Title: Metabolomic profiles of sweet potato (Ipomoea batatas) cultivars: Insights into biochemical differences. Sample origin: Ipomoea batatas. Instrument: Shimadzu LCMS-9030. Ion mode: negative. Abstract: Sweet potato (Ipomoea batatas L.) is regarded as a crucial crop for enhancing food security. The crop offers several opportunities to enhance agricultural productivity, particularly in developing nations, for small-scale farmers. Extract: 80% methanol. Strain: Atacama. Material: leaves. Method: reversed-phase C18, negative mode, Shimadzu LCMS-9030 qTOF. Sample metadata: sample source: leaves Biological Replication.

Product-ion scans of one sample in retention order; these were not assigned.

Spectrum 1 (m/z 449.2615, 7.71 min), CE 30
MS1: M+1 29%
mz  Relative
167.0102  9
279.2310  24
280.2369  20
281.2428  100

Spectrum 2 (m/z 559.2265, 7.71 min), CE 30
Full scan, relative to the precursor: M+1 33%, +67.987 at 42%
mz  Relative
255.2326  100
277.2177  14
423.2538  19

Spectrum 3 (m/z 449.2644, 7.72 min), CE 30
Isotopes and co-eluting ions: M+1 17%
mz  Relative
279.2319  4
280.2357  10
281.2477  100

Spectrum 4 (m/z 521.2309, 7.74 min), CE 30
mz  Relative
255.2328  100
423.2463  14

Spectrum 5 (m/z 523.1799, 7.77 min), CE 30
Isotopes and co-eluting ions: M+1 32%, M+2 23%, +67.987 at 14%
mz  Relative
164.9050  74
178.8836  46
193.9072  71
194.9170  100
266.9380  39
523.1741  18
523.1868  42

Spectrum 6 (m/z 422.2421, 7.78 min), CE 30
mz  Relative
185.0210  100

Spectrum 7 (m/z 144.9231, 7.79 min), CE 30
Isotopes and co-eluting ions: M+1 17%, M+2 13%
mz  Relative
100.9332  100

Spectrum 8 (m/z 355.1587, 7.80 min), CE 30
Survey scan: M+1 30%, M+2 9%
mz  Relative
100.9335  15
116.9280  100

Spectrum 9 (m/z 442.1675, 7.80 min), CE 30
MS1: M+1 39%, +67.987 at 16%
mz  Relative
255.2353  21
309.1918  27
353.1783  100

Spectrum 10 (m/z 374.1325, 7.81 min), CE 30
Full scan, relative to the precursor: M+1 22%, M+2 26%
mz  Relative
118.8992  98
119.9065  71
135.9022  100

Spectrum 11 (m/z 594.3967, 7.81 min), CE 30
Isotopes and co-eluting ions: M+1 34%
mz  Relative
255.2313  20
338.1559  100
594.3964  53

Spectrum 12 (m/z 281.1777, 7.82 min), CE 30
mz  Relative
202.7600  100
